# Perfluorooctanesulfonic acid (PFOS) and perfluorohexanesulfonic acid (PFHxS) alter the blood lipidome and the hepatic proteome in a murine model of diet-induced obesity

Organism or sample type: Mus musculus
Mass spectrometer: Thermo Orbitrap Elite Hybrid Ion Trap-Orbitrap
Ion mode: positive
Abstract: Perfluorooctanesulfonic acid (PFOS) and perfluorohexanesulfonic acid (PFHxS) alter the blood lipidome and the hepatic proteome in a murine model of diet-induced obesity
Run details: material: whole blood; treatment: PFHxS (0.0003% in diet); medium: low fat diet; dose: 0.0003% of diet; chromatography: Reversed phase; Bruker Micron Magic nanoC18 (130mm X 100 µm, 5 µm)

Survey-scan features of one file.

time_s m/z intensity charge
1356 587.328 6.4e3 1
1356 521.257 5.1e3 1
1356 499.275 4.8e3 1
1356 713.336 1.9e3 1
1356 455.249 1.9e3 -
1356 477.231 1.8e3 1
1356 600.334 9.7e2 -
1356 357.167 7.4e2 -
1356 554.332 5.2e2 -
1358 565.283 8.4e3 1
1358 560.328 1.5e3 1
1358 516.302 8.3e2 -
1358 437.236 5.3e2 -
1359 631.354 9.4e3 -
1359 653.336 7.9e3 1
1359 468.255 7.3e2 -
1361 648.380 1.4e4 1
1363 635.385 1.2e4 1
1363 503.306 8.6e2 -
1363 547.332 6.8e2 -
1363 459.280 5.8e2 -
1366 657.367 7.6e3 1
1366 892.480 7.0e2 -
1367 886.522 2.0e3 -
1367 476.238 7.7e2 -
1367 435.753 6.0e2 -
1370 446.242 9.6e2 -
1370 715.372 5.8e2 -
1370 742.196 5.3e2 -
1371 887.525 8.4e2 -
1373 737.417 1.0e3 -
1374 435.251 1.1e3 -
1376 443.765 1.0e3 -
1376 600.836 5.6e2 -
1376 454.225 5.2e2 -
1377 759.223 5.6e2 -
1377 490.056 5.2e2 -
1379 430.889 1.5e3 -
1383 382.189 8.5e2 -
1384 609.309 7.6e3 1
1384 653.336 4.7e3 -
1384 499.275 2.7e3 1
1384 379.180 1.4e3 2
1384 371.198 1.2e3 -
1384 477.231 7.4e2 -
1384 523.133 5.8e2 -
1384 391.194 5.2e2 -
1386 587.327 9.2e3 1
1386 543.301 6.2e3 1
1386 631.354 5.4e3 -
1386 604.354 2.8e3 1
1386 521.257 2.4e3 1
1386 560.328 2.2e3 -
1386 360.207 1.5e3 2
1386 368.720 1.4e3 -
1386 757.362 1.2e3 -
1387 565.283 5.8e3 1
1387 647.158 1.4e3 1
1387 759.399 1.1e3 -
1387 435.220 7.3e2 -
1387 798.470 5.5e2 -
1389 479.246 1.5e3 2
1389 466.280 1.0e3 -
1389 568.333 8.5e2 -
1389 455.249 8.0e2 -
1390 675.380 5.5e3 1
1390 697.362 4.8e3 -
1390 930.548 2.7e3 1
1390 476.238 1.4e3 2
1390 613.341 6.7e2 -
1390 975.578 6.0e2 -
1392 692.406 1.1e4 1
1392 457.265 3.7e3 2
1392 468.255 1.9e3 2
1392 547.333 1.3e3 -
1392 476.769 9.5e2 2
1392 542.277 5.7e2 -
1392 564.359 5.5e2 -
1394 679.411 7.3e3 1
1394 701.393 4.6e3 1
1394 465.778 2.2e3 1
1394 569.314 1.5e3 -
1394 503.306 1.0e3 -
1394 474.291 6.4e2 -
1394 650.396 6.3e2 -
1395 652.412 5.5e2 -
1403 430.888 1.3e3 -
1403 434.882 8.5e2 -
1403 562.343 8.0e2 -
1405 674.887 5.2e2 -
1406 412.746 7.1e2 -
1406 393.083 6.0e2 -
1408 491.272 6.3e2 -
1410 737.417 2.0e3 1
1410 518.819 6.8e2 -
1412 785.414 1.3e4 1
1412 631.353 1.1e4 1
1412 587.327 8.1e3 1
1412 487.791 8.0e3 2
1412 609.309 7.7e3 1
1412 653.335 6.8e3 1
1412 543.301 4.7e3 1
1412 565.283 4.3e3 1
1412 490.269 4.2e3 2
1412 648.380 4.0e3 1
1412 501.260 3.7e3 2
1412 604.354 3.6e3 1
1412 781.443 3.4e3 -
1412 498.782 3.0e3 2
1412 498.251 2.8e3 2
1412 382.220 2.5e3 2
1412 401.193 2.4e3 -
1412 390.733 2.2e3 2
1412 499.275 1.8e3 -
1412 676.383 1.7e3 -
1412 404.202 1.6e3 -
1412 521.257 1.6e3 1
1412 693.390 1.0e3 -
1412 401.724 9.9e2 -
1412 435.220 9.6e2 -
1412 558.295 9.4e2 -
1412 801.388 7.2e2 -
1412 560.773 7.2e2 -
1412 804.428 7.0e2 -
1412 477.231 6.3e2 -
1412 391.194 5.5e2 -
1412 611.827 5.1e2 -
1414 479.278 8.6e3 2
1414 974.574 3.3e3 1
1414 393.211 2.0e3 2
1414 496.304 1.9e3 2
1414 560.328 1.2e3 -
1414 721.422 5.5e2 -
1414 401.695 5.4e2 -
1416 589.814 7.5e2 -
1416 524.275 5.9e2 -
1417 633.143 1.6e3 1
1417 608.385 6.1e2 -
1419 803.424 1.5e3 -
1419 613.341 1.0e3 -
1419 959.554 6.8e2 -
1419 611.161 5.4e2 -
1419 549.782 5.3e2 -
1420 740.464 8.2e3 1
1420 736.433 6.8e3 1
1420 723.437 3.2e3 1
1420 745.419 1.8e3 1
1420 591.359 1.1e3 -
1422 547.332 1.1e3 -
1422 653.124 6.1e2 -
1425 678.398 5.2e2 -
1427 827.475 6.4e2 -
1429 630.330 9.3e2 -
1430 518.317 3.1e3 -
1430 1018.600 3.0e3 1
1430 798.469 7.5e2 -
1430 533.321 6.7e2 -
1430 550.263 6.0e2 -
1433 509.804 9.9e3 2
1433 512.282 6.1e3 2
1433 523.273 6.0e3 2
1433 826.473 2.0e3 -
1433 528.250 1.2e3 -
1433 581.103 5.8e2 -
1433 843.499 5.7e2 -
1434 520.264 4.5e3 2
1434 520.795 3.9e3 2
1434 782.446 1.5e3 -
1434 426.215 1.0e3 -
1434 571.796 8.7e2 -
1434 633.840 6.7e2 -
1436 423.206 1.5e3 2
1436 1003.579 5.8e2 -
1438 807.458 7.2e3 1
1438 675.379 6.5e3 1
1438 631.353 6.4e3 1
1438 587.327 5.2e3 1
1438 829.440 4.6e3 1
1438 653.335 4.3e3 1
1438 697.362 4.0e3 -
1438 609.309 3.4e3 -
1438 648.380 2.9e3 1
1438 412.746 2.6e3 2
1438 604.354 2.3e3 1
1438 404.233 1.9e3 2
1438 415.224 1.8e3 -
1438 382.015 1.6e3 -
1438 518.819 1.4e3 -
1438 721.923 7.0e2 -
1438 544.304 5.9e2 -
1439 423.737 1.2e3 -
1439 580.309 9.7e2 -
1441 430.888 2.8e3 -
1442 582.786 9.2e2 -
1442 635.385 7.5e2 -
1442 591.299 6.8e2 -
1444 432.885 2.1e3 -
1444 428.891 1.3e3 -
1444 360.033 1.2e3 -
1444 393.298 1.1e3 -
1444 591.359 9.3e2 -
1444 452.870 8.3e2 -
1446 784.490 2.9e3 -
1446 767.464 1.5e3 -
1448 657.367 8.2e2 -
1452 542.277 7.3e3 2
1452 869.495 6.9e3 1
1452 825.469 5.1e3 -
1452 891.477 3.0e3 -
1452 847.451 2.5e3 1
1452 886.522 1.9e3 1
1452 550.263 1.4e3 2
1452 842.495 1.1e3 1
1452 1047.607 6.6e2 -
1452 1106.653 6.2e2 -
1454 534.295 1.2e4 2
1454 545.286 1.1e4 2
1454 542.808 7.6e3 2
1454 540.330 6.2e3 2
1454 1062.626 2.7e3 1
1454 1068.586 7.1e2 -
1456 652.845 6.6e2 -
1458 602.322 1.4e3 2
1458 585.296 1.2e3 2
1458 560.327 5.3e2 -
1460 868.511 7.7e3 1
1460 719.406 4.9e3 1
1460 851.485 4.3e3 1
1460 736.432 3.1e3 -
1460 741.388 3.0e3 -
1460 434.759 3.0e3 2
1460 873.467 2.7e3 1
1460 437.236 2.5e3 1
1460 426.246 2.3e3 2
1460 445.219 1.7e3 -
1460 448.228 1.7e3 -
1460 445.750 9.6e2 -
1460 596.286 8.4e2 -
1460 607.278 7.7e2 -
1460 563.282 6.9e2 -
1460 613.313 6.9e2 -
1460 615.259 5.3e2 -
1462 785.414 2.2e3 -
1462 698.365 1.6e3 -
1462 604.799 1.6e3 2
1462 593.809 1.5e3 2
1462 649.384 8.3e2 -
1462 615.791 6.6e2 -
1462 572.297 5.2e2 -
1462 678.900 5.2e2 -
1467 828.516 1.5e3 -
1467 871.501 9.7e2 -
1467 613.342 8.0e2 -
1467 583.288 7.3e2 -
1467 976.580 7.2e2 -
1467 652.411 6.3e2 -
1467 673.412 5.5e2 -
1467 701.395 5.2e2 -
1471 564.290 1.3e4 2
1471 562.344 1.1e4 2
1471 913.521 9.4e3 1
1471 935.503 3.9e3 1
1471 979.529 3.5e3 1
1471 930.548 2.7e3 1
1471 572.277 2.6e3 2
1471 1106.653 1.9e3 1
1471 892.480 1.4e3 -
1471 490.055 7.2e2 -
1471 634.795 6.7e2 -
1471 557.296 5.6e2 -
1471 1091.633 5.4e2 -
1473 635.326 1.2e3 -
1473 637.273 7.3e2 -
1473 637.804 6.4e2 -
1473 521.257 6.2e2 -
1473 716.435 5.2e2 -
1475 607.308 2.3e3 2
1475 640.281 1.1e3 -
1475 618.268 8.7e2 2
1477 430.888 2.8e3 -
1477 432.885 2.1e3 -
1477 624.335 1.6e3 2
1477 434.882 9.0e2 -
1477 452.870 7.2e2 -
1479 626.812 1.7e3 2
1479 467.763 1.1e3 -
1479 596.255 7.1e2 -
1479 601.323 7.0e2 -
1479 981.535 5.9e2 -
1482 763.432 3.9e3 1
1482 912.537 3.0e3 1
1482 456.773 2.3e3 2
1482 448.259 2.2e3 2
1482 615.822 2.1e3 2
1482 467.232 1.5e3 -
1482 459.250 1.3e3 -
1482 470.241 1.1e3 -
1482 917.493 1.1e3 1
1482 465.285 1.0e3 -
1482 786.418 8.5e2 -
1482 595.841 7.5e2 -
1482 601.087 5.5e2 -
1483 895.511 2.4e3 1
1483 618.801 8.3e2 -
1483 463.254 6.1e2 -
1486 957.547 9.4e3 1
1486 974.574 2.5e3 1
1486 1018.600 2.3e3 1
1486 1150.679 9.3e2 1
1486 940.540 8.6e2 -
1486 1155.634 7.4e2 -
1486 507.280 6.3e2 -
1486 579.309 5.9e2 2
1486 632.848 5.2e2 -
1489 1002.577 4.1e3 1
1489 594.289 3.1e3 2
1489 1023.555 3.0e3 1
1489 1133.652 2.1e3 -
1489 646.850 1.2e3 -
1489 639.867 1.1e3 -
1489 657.841 5.9e2 -
1489 419.228 5.4e2 -
1492 637.835 2.0e3 -
1492 718.913 8.0e2 -
1492 721.686 5.8e2 -
1494 662.294 9.9e2 2
1494 651.303 8.6e2 -
1494 618.356 5.1e2 -
1495 657.339 1.3e3 -
1495 759.222 7.8e2 -
1495 640.368 6.7e2 -
1498 618.299 8.1e2 -
1498 648.295 5.8e2 -
1500 648.826 1.8e3 2
1500 478.785 1.8e3 -
1500 470.272 1.4e3 2
1500 640.312 1.3e3 -
1500 617.854 1.1e3 -
1500 659.817 9.7e2 -
1500 619.311 8.1e2 -
1500 489.246 6.9e2 -
1500 542.277 6.7e2 -
1500 631.834 6.5e2 -
1502 1001.573 8.2e3 -
1502 629.322 2.3e3 2
1502 939.537 2.0e3 -
1502 646.348 1.8e3 -
1502 956.563 1.2e3 -
1502 1047.606 1.1e3 -
1502 492.254 8.6e2 -
1502 649.829 7.2e2 -
1502 1194.706 6.5e2 -
1502 1091.632 6.3e2 -
1502 659.286 6.0e2 -
1505 1045.599 5.5e3 -
1505 616.303 2.6e3 2
1505 1062.626 2.1e3 -
1505 1067.581 2.1e3 -
1505 638.336 1.4e3 2
1505 1177.678 1.2e3 -
1505 750.425 5.8e2 2
1505 732.914 5.7e2 -
1506 601.322 9.5e2 -
1506 656.808 7.3e2 -
1506 580.840 5.5e2 -
1506 660.850 5.4e2 -
1509 701.394 5.1e2 -
1511 651.335 2.3e3 -
1511 662.326 1.3e3 -
1511 676.875 7.7e2 -
1511 635.876 6.8e2 -
1511 684.308 6.7e2 -
1515 679.352 1.3e3 -
1515 678.821 8.7e2 -
1515 673.317 5.7e2 -
1518 659.848 2.2e3 2
1518 651.836 1.9e3 -
1518 500.799 1.2e3 -
1518 671.340 9.3e2 -
1518 741.195 7.9e2 -
1518 681.830 7.4e2 -
1518 360.033 6.2e2 -
1518 514.268 5.8e2 -
1520 1089.626 4.4e3 1
1520 1046.603 3.2e3 -
1520 668.863 1.3e3 -
1520 492.286 1.3e3 -
1520 382.015 1.2e3 -
1520 1068.585 1.1e3 -
1520 623.336 8.3e2 -
1520 662.827 8.1e2 -
1520 681.299 7.8e2 -
1520 670.308 7.7e2 -
1520 1222.710 7.0e2 -
1520 602.351 6.8e2 2
1520 511.259 5.8e2 -
1522 638.316 2.7e3 2
1522 983.563 1.7e3 1
1522 1111.608 1.4e3 1
1522 641.325 8.6e2 -
